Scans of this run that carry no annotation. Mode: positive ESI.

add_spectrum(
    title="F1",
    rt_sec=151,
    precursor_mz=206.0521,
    msms=[(103.0580, 6), (104.0529, 5), (105.0378, 4), (120.0842, 9), (132.0470, 83), (133.0514, 6), (160.0416, 22), (178.0518, 100), (179.0542, 6)]
)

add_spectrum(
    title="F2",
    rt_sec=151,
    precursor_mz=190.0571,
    msms=[(89.0429, 8), (115.0563, 5), (116.0530, 25), (142.0673, 3), (144.0472, 26), (145.0499, 4), (146.0624, 3), (162.0572, 100), (163.0603, 6)]
)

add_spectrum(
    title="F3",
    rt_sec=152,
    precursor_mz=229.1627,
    msms=[(70.0695, 33), (72.0856, 13), (86.1005, 40), (116.0739, 100), (117.0766, 5), (123.0462, 5), (149.0618, 8)]
)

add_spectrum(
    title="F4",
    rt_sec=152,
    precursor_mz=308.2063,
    msms=[(84.0854, 5), (86.1008, 4), (110.0742, 5), (137.1101, 100), (138.1128, 9), (150.1181, 4), (205.1727, 5), (220.1833, 11), (221.1672, 40), (222.1714, 5), (222.1975, 5), (246.1968, 3), (262.1925, 16), (264.2089, 68), (265.2120, 8), (266.1880, 37), (267.1912, 5), (290.1860, 5)]
)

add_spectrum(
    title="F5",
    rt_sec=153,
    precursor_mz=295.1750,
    msms=[(84.0863, 5), (86.0999, 17), (120.0838, 17), (123.0474, 4), (129.1052, 4), (130.0892, 3), (136.0649, 100), (137.0630, 4), (147.1163, 5), (164.0947, 7), (165.0579, 7), (166.0899, 8), (186.1269, 4), (201.1238, 3), (293.1516, 3)]
)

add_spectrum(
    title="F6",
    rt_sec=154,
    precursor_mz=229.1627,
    msms=[(70.0698, 30), (72.0859, 7), (86.1004, 43), (110.0741, 4), (116.0741, 100), (117.0761, 3), (123.0467, 4), (149.0614, 5), (210.0780, 5)]
)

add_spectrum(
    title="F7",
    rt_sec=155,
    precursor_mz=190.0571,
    msms=[(89.0421, 6), (115.0564, 4), (116.0531, 24), (144.0465, 26), (146.0627, 3), (162.0578, 100), (163.0617, 6), (170.0616, 3)]
)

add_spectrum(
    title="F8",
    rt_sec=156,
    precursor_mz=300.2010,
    msms=[(70.0697, 26), (84.0848, 12), (86.1009, 18), (110.0745, 35), (116.0738, 13), (120.0858, 7), (129.1050, 9), (130.0900, 8), (136.0647, 100), (137.0661, 13), (141.1062, 16), (156.0800, 7), (166.0648, 8), (169.1011, 7), (175.1212, 10), (221.1041, 7), (229.1571, 50), (267.1133, 8)]
)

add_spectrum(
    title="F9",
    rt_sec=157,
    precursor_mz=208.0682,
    msms=[(116.0528, 12), (134.0629, 17), (144.0476, 24), (148.0434, 3), (162.0580, 100), (163.0614, 7)]
)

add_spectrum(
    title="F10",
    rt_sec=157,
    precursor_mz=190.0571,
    msms=[(89.0429, 5), (115.0566, 3), (116.0531, 24), (144.0476, 28), (162.0580, 100), (163.0615, 7)]
)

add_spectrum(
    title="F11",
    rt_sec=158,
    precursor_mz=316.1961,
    msms=[(70.0697, 49), (84.0848, 20), (86.1010, 11), (110.0751, 16), (116.0739, 10), (130.0692, 8), (130.0894, 12), (156.0805, 16), (157.1008, 59), (158.0957, 9), (162.0565, 11), (169.1368, 10), (170.0629, 11), (185.0941, 14), (209.0290, 12), (215.1432, 9), (229.1570, 100), (299.1051, 10)]
)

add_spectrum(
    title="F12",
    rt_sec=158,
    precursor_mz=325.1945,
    msms=[(70.0704, 16), (84.0853, 17), (86.1012, 22), (110.0754, 19), (116.0743, 16), (120.0843, 28), (123.0949, 40), (136.0790, 14), (137.0633, 100), (138.0643, 15), (144.0839, 90), (147.1177, 14), (156.0813, 18), (162.0596, 44), (194.0820, 18), (213.1274, 40), (282.1825, 17), (307.1779, 22)]
)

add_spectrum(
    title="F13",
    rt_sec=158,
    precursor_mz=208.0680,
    msms=[(116.0527, 13), (134.0631, 17), (144.0475, 27), (148.0421, 7), (162.0578, 100), (163.0610, 7)]
)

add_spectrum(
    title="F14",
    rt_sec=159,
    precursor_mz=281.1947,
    msms=[(86.1004, 17), (122.0393, 3), (137.0628, 100), (138.0659, 7), (151.0776, 3), (179.0728, 4), (181.0522, 4), (225.0792, 4), (264.1630, 5)]
)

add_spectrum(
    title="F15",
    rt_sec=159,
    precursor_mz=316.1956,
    msms=[(70.0702, 55), (86.0998, 10), (110.0752, 12), (128.1130, 7), (130.0681, 7), (146.0639, 12), (157.0998, 56), (162.0581, 10), (169.1379, 7), (173.1317, 12), (185.0947, 10), (215.1412, 18), (219.1378, 7), (227.0803, 7), (229.1574, 100), (230.1605, 10), (269.1877, 10), (299.1053, 8)]
)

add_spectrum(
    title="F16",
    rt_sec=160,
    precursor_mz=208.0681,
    msms=[(116.0528, 14), (134.0632, 18), (144.0476, 28), (148.0424, 9), (162.0580, 100), (163.0611, 6)]
)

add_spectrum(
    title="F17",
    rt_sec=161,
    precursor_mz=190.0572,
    msms=[(89.0424, 7), (92.0534, 9), (106.0680, 4), (107.0524, 5), (116.0528, 54), (117.0575, 4), (134.0630, 34), (135.0667, 4), (144.0476, 66), (145.0516, 4), (148.0426, 16), (162.0578, 100), (163.0610, 8)]
)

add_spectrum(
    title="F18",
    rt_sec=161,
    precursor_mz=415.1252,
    msms=[(162.0580, 100), (163.0612, 10), (190.0527, 21), (208.0630, 42), (209.0664, 5)]
)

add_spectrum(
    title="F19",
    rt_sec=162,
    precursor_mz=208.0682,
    msms=[(116.0528, 15), (134.0632, 18), (144.0476, 29), (148.0425, 9), (162.0580, 100), (163.0610, 6)]
)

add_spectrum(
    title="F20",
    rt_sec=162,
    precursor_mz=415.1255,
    msms=[(162.0579, 100), (163.0608, 10), (190.0525, 21), (208.0629, 44), (209.0663, 5)]
)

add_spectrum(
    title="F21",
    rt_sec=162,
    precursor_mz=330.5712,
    msms=[(144.0469, 6), (162.0582, 100), (163.0609, 10), (190.0530, 5), (192.0367, 4), (202.0198, 8), (208.0629, 5), (210.0459, 8), (220.0306, 9), (228.0568, 5), (238.0411, 15), (246.0101, 6), (254.0358, 7), (256.0509, 10), (264.0202, 16), (282.0309, 39), (283.0334, 5), (300.0417, 8)]
)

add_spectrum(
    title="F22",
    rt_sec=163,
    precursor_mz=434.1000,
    msms=[(162.0579, 48), (163.0612, 5), (190.0522, 10), (208.0628, 16), (230.0448, 100), (231.0471, 4), (246.0099, 3), (264.0200, 10), (282.0305, 22), (300.0430, 3)]
)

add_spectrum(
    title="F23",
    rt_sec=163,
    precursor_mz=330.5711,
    msms=[(144.0477, 4), (162.0578, 100), (163.0607, 8), (190.0514, 5), (192.0365, 4), (202.0202, 9), (208.0635, 4), (210.0471, 8), (220.0305, 8), (228.0576, 5), (238.0407, 11), (246.0106, 6), (254.0357, 6), (256.0511, 12), (264.0201, 14), (282.0298, 30), (283.0337, 3), (300.0408, 5)]
)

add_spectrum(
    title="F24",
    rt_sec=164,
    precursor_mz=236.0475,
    msms=[(107.0512, 16), (110.0756, 8), (116.0521, 17), (120.0835, 7), (134.0629, 13), (144.0464, 16), (145.0528, 7), (146.0632, 13), (161.0493, 7), (162.0581, 100), (163.0615, 6), (178.0530, 6), (192.0355, 8), (208.0097, 7), (208.0292, 7), (210.0476, 8), (220.0300, 6), (228.0558, 6)]
)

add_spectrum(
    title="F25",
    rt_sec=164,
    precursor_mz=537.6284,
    msms=[(162.0577, 100), (163.0609, 12), (190.0523, 34), (191.0553, 4), (208.0630, 59), (209.0659, 6), (236.0405, 5), (246.0085, 7), (264.0189, 20), (282.0302, 46), (283.0339, 7), (300.0403, 7), (328.0388, 5), (453.0618, 70), (454.0646, 16), (455.0646, 4), (471.0715, 25), (472.0763, 6)]
)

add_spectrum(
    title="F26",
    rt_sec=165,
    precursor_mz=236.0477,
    msms=[(84.0865, 10), (86.1009, 7), (103.0604, 7), (107.0527, 18), (110.0741, 17), (116.0526, 8), (134.0641, 15), (144.0468, 17), (146.0639, 11), (148.0430, 13), (162.0583, 100), (163.0600, 13), (178.0539, 6), (192.0379, 6), (208.0079, 8), (210.0440, 9), (217.9898, 8), (228.0594, 7)]
)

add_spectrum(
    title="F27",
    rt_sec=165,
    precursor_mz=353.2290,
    msms=[(84.0845, 15), (110.0743, 8), (122.0746, 12), (126.0948, 6), (130.0903, 11), (136.0787, 21), (153.1057, 8), (162.0589, 18), (165.1052, 89), (166.1073, 7), (231.1491, 9), (248.1778, 38), (249.1622, 21), (290.1874, 16), (294.1845, 21), (318.1835, 6), (336.1932, 100), (337.1949, 11)]
)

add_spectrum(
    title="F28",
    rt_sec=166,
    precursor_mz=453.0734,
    msms=[(86.1003, 54), (110.0738, 24), (116.0734, 11), (120.0836, 15), (130.0548, 10), (130.0889, 14), (156.0800, 12), (162.0573, 67), (190.0521, 14), (208.0648, 20), (225.0990, 17), (244.1326, 14), (245.1882, 100), (246.0116, 13), (246.1914, 10), (256.0541, 11), (264.0209, 27), (282.0304, 46)]
)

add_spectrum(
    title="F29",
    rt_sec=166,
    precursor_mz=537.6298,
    msms=[(147.0468, 6), (162.0573, 100), (163.0614, 14), (190.0528, 28), (208.0624, 56), (209.0643, 7), (246.0079, 8), (264.0195, 17), (282.0310, 41), (294.2207, 7), (300.0436, 7), (328.1894, 7), (330.2044, 5), (440.2556, 6), (453.0614, 50), (454.0663, 17), (471.0731, 18), (472.0769, 5)]
)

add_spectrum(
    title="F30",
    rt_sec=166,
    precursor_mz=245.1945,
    msms=[(69.0732, 12), (84.0856, 14), (85.0316, 12), (86.1002, 94), (87.1022, 10), (116.0529, 9), (130.0706, 10), (144.0484, 15), (155.1207, 11), (162.0582, 100), (192.0379, 7), (202.0199, 11), (208.0314, 7), (209.0961, 9), (210.0455, 19), (220.0304, 17), (228.0581, 20), (238.0421, 12)]
)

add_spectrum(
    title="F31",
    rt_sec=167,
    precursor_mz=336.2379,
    msms=[(72.0858, 29), (84.0855, 12), (86.1012, 18), (99.0953, 14), (100.0788, 100), (107.0525, 32), (110.0750, 15), (120.0839, 21), (136.0781, 18), (145.0999, 18), (146.0626, 27), (147.0599, 12), (162.0577, 33), (171.1523, 39), (188.1775, 21), (206.1181, 25), (220.1369, 36), (319.2040, 26)]
)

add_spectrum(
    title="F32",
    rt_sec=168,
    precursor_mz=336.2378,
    msms=[(70.0696, 22), (72.0857, 30), (84.0855, 20), (99.0955, 21), (100.0787, 100), (107.0520, 34), (110.0751, 38), (120.0837, 29), (136.0784, 38), (146.0625, 39), (147.0582, 24), (162.0593, 28), (171.1527, 39), (188.0712, 17), (206.1187, 22), (220.1348, 43), (234.1272, 50), (319.2044, 27)]
)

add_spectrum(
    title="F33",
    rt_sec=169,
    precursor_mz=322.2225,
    msms=[(86.0999, 8), (110.0742, 9), (151.1262, 95), (162.0593, 7), (206.1213, 13), (234.1987, 14), (235.1831, 42), (236.2134, 10), (260.1248, 10), (276.2083, 22), (278.1360, 27), (278.2243, 100), (279.2265, 18), (280.1701, 11), (280.2039, 50), (303.1285, 11), (305.1879, 11), (320.1987, 9)]
)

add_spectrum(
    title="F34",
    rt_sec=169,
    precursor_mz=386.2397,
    msms=[(70.0706, 11), (84.0854, 9), (86.0996, 8), (95.0630, 9), (110.0750, 100), (112.0880, 8), (120.0841, 10), (136.0775, 14), (143.1212, 10), (147.1167, 9), (156.0801, 52), (157.0804, 9), (162.0579, 15), (229.1584, 11), (338.2076, 13), (340.2249, 69), (341.2245, 14), (384.2166, 14)]
)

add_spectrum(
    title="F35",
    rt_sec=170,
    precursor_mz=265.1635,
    msms=[(72.0861, 24), (103.0570, 7), (104.0568, 13), (110.0744, 6), (116.0737, 13), (117.0365, 13), (120.0839, 100), (121.0875, 7), (137.0616, 6), (145.0314, 68), (149.0609, 16), (162.0572, 10), (166.0891, 13), (177.0576, 100), (178.0620, 8), (203.0485, 8), (221.0579, 16), (247.0715, 6)]
)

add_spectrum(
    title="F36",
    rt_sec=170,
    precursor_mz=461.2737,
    msms=[(72.0850, 13), (86.1004, 42), (131.1216, 7), (136.0774, 14), (142.1249, 15), (148.0629, 40), (173.1309, 100), (174.1336, 10), (183.1146, 15), (187.1469, 45), (197.1311, 50), (198.1327, 7), (201.1254, 36), (215.1408, 33), (242.1507, 7), (247.1305, 57), (296.1978, 13), (348.1790, 8)]
)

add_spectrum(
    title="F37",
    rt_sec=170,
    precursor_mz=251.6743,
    msms=[(84.0851, 25), (86.1001, 40), (95.0529, 9), (110.0734, 15), (120.0834, 9), (129.1039, 11), (130.0891, 10), (137.0628, 12), (146.0989, 15), (147.1137, 13), (151.0316, 14), (162.0812, 10), (163.1254, 8), (175.1223, 22), (178.0743, 13), (217.1337, 9), (249.1605, 100), (250.1642, 22)]
)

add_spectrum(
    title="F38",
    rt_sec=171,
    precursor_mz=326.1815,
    msms=[(70.0700, 5), (84.0849, 7), (86.1022, 5), (107.0527, 6), (110.0747, 29), (120.0844, 17), (130.0892, 7), (136.0779, 13), (146.0618, 6), (162.0578, 7), (253.1558, 8), (262.1560, 12), (265.1574, 9), (279.2267, 5), (280.1670, 100), (281.1667, 13), (323.2166, 6), (324.2222, 10)]
)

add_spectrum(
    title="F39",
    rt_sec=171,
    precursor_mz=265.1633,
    msms=[(70.0694, 3), (72.0850, 25), (103.0572, 9), (110.0736, 3), (116.0736, 16), (117.0367, 12), (120.0836, 100), (121.0875, 7), (145.0310, 31), (149.0629, 7), (166.0889, 10), (177.0576, 38), (178.0601, 4), (203.0469, 6), (221.0581, 12), (247.0725, 5)]
)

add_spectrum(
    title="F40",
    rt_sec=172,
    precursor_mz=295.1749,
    msms=[(91.0580, 14), (119.0519, 17), (136.0785, 100), (137.0813, 7)]
)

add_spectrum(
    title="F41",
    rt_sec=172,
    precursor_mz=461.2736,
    msms=[(72.0856, 18), (86.1004, 46), (136.0779, 17), (142.1263, 13), (148.0634, 29), (155.1214, 9), (173.1305, 100), (174.1335, 13), (183.1161, 18), (187.1457, 43), (197.1302, 55), (198.1329, 8), (201.1254, 34), (215.1407, 31), (229.1562, 10), (242.1501, 9), (247.1302, 60), (296.1968, 11)]
)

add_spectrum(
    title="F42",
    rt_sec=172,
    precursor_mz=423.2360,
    msms=[(70.0688, 3), (86.0997, 27), (116.0735, 4), (120.0836, 100), (121.0869, 12), (163.0733, 12), (201.1261, 4), (213.1251, 13), (233.1668, 49), (234.1692, 7), (261.1596, 5), (284.1266, 3), (310.1776, 5)]
)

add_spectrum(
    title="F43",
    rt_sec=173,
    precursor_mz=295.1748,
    msms=[(91.0579, 14), (119.0520, 17), (136.0787, 100), (137.0818, 8)]
)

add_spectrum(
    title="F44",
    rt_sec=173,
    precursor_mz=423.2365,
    msms=[(70.0693, 3), (84.0846, 3), (86.1002, 30), (102.0585, 4), (110.0747, 5), (120.0840, 100), (121.0862, 8), (129.0687, 4), (129.1061, 3), (130.0879, 4), (136.0799, 6), (163.0748, 8), (183.1516, 4), (213.1248, 12), (233.1664, 41), (234.1686, 5), (261.1628, 6), (310.1800, 6)]
)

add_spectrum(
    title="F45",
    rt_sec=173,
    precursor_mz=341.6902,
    msms=[(84.0858, 11), (86.1003, 28), (110.0746, 100), (116.0742, 13), (120.0837, 13), (130.0890, 12), (136.0782, 10), (141.1052, 8), (156.0792, 15), (159.0780, 9), (162.0569, 46), (167.0719, 9), (176.0578, 14), (178.0555, 8), (295.0963, 12), (306.1202, 8), (313.1056, 8), (324.1324, 15)]
)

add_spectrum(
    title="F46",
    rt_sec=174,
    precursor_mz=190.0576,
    msms=[(91.0587, 10), (106.0683, 5), (116.0519, 16), (118.0653, 6), (128.0558, 6), (133.0544, 6), (134.0661, 7), (144.0484, 12), (145.0805, 6), (146.0632, 100), (147.0652, 7), (148.0417, 15), (162.0584, 25), (163.0629, 6)]
)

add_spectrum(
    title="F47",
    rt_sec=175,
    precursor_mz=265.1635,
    msms=[(70.0699, 4), (72.0858, 9), (103.0581, 10), (110.0751, 6), (116.0737, 19), (120.0842, 100), (121.0873, 10), (177.0583, 4)]
)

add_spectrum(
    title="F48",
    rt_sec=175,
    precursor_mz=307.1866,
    msms=[(70.0697, 100), (84.0849, 16), (86.0997, 25), (110.0741, 29), (112.0902, 61), (130.0687, 24), (130.0919, 13), (137.0627, 40), (146.0311, 20), (156.0821, 14), (162.0581, 22), (170.0991, 82), (175.1225, 29), (203.0351, 32), (221.0466, 36), (221.1678, 19), (264.2072, 16), (272.1737, 15)]
)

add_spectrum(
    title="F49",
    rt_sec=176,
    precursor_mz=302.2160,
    msms=[(70.0686, 15), (72.0854, 14), (84.0850, 20), (86.0999, 100), (98.1007, 26), (106.0677, 23), (110.0743, 47), (120.0834, 26), (129.1073, 14), (130.0679, 18), (130.0896, 16), (144.1043, 51), (156.0798, 25), (157.1366, 45), (158.1188, 18), (195.0945, 75), (196.1017, 15), (285.1251, 18)]
)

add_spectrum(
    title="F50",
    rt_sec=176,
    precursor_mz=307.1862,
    msms=[(70.0695, 100), (84.0849, 11), (86.1003, 14), (110.0748, 32), (112.0900, 76), (130.0690, 9), (130.0899, 9), (137.0631, 31), (146.0300, 9), (146.0639, 8), (156.0828, 9), (170.0989, 37), (175.1240, 11), (203.0361, 30), (221.0470, 20), (221.1050, 7), (267.1124, 8), (272.1745, 10)]
)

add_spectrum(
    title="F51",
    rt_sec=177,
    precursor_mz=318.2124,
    msms=[(72.0858, 15), (84.0854, 3), (86.1004, 18), (102.0950, 12), (110.0750, 5), (114.0944, 13), (115.0431, 3), (123.1205, 5), (128.1098, 5), (159.1159, 100), (160.1187, 10), (170.0623, 3), (173.1310, 21), (187.1094, 3), (277.1318, 6)]
)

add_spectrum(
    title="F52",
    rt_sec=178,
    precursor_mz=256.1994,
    msms=[(94.0689, 4), (96.0835, 6), (108.0835, 5), (110.1002, 3), (122.0997, 4), (124.1156, 5), (192.1777, 3), (198.1510, 4), (220.1716, 60), (221.1754, 9), (238.1822, 100), (239.1849, 10)]
)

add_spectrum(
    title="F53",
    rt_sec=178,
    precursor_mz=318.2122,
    msms=[(70.0696, 4), (72.0856, 13), (84.0853, 4), (86.1004, 37), (87.0595, 4), (102.0949, 25), (110.0744, 10), (114.0949, 14), (116.0744, 5), (123.1188, 9), (128.1097, 7), (159.1158, 100), (160.1188, 7), (170.0620, 8), (173.1317, 31), (239.1524, 5), (277.1305, 7), (302.1255, 4)]
)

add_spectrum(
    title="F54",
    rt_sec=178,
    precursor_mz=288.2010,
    msms=[(72.0850, 30), (86.1004, 19), (110.0752, 7), (120.0837, 7), (129.1055, 100), (130.1087, 7), (132.1043, 4), (143.1211, 6), (156.0811, 4), (168.0852, 4), (170.0993, 10), (216.1048, 4)]
)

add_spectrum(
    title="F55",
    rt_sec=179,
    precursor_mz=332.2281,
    msms=[(72.0849, 4), (86.1007, 5), (101.0744, 6), (105.0606, 30), (120.0480, 6), (128.1103, 7), (129.1059, 4), (132.0474, 100), (133.0511, 13), (137.0495, 5), (173.1311, 40), (174.1345, 4), (187.1470, 4), (216.1150, 11), (244.1101, 36), (245.1125, 5), (313.0932, 6), (330.1216, 47)]
)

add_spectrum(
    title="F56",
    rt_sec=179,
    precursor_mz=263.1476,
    msms=[(70.0698, 6), (103.0576, 11), (110.0748, 3), (116.0740, 30), (120.0839, 100), (121.0866, 8)]
)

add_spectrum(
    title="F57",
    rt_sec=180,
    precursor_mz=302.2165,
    msms=[(72.0853, 38), (84.0857, 8), (86.1008, 79), (110.0742, 28), (118.0889, 11), (130.0700, 7), (130.0891, 7), (136.0787, 8), (143.1208, 100), (144.1050, 17), (144.1234, 11), (156.0802, 16), (157.1366, 40), (189.1261, 8), (195.0939, 59), (207.0957, 9), (231.1725, 9), (285.1241, 20)]
)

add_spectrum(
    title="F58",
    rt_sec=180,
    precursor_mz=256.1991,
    msms=[(70.0690, 3), (79.0583, 4), (84.0845, 4), (94.0692, 4), (95.0906, 3), (96.0838, 5), (107.0885, 4), (108.0847, 4), (110.0734, 6), (110.0993, 3), (120.0828, 5), (168.0522, 3), (180.1427, 3), (220.1716, 55), (221.1768, 4), (236.1671, 3), (238.1825, 100), (239.1847, 14)]
)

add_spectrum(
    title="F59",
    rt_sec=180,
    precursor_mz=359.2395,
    msms=[(84.0482, 20), (86.1007, 76), (101.0751, 13), (110.0753, 8), (118.0896, 25), (131.1204, 32), (166.0899, 12), (182.1323, 13), (183.1151, 63), (184.1009, 7), (197.0826, 12), (197.1313, 8), (208.0998, 12), (225.1264, 11), (228.1363, 100), (229.1201, 52), (242.1522, 12), (246.1459, 13)]
)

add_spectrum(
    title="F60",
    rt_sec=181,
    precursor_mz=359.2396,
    msms=[(72.0849, 12), (84.0490, 19), (86.1009, 98), (101.0746, 14), (110.0742, 14), (118.0896, 25), (120.0848, 13), (131.1206, 37), (152.1101, 13), (166.0881, 16), (182.1321, 17), (183.1156, 47), (197.0817, 22), (208.0974, 19), (216.1240, 12), (228.1364, 100), (229.1210, 62), (242.1526, 23)]
)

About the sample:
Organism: Mus musculus
Acquired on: impact
Time: day 35 post-infection
Extract: 50% methanol
Infection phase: post
Method: LC-MS C18 positive ESI, maXis Impact
Health: healthy
Material: feces
Treatment: uninfected control
Latitude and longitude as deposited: 32.84 N, 117.26 W
Tags: Chagas, fecal, Trypanosoma cruzi
Accession: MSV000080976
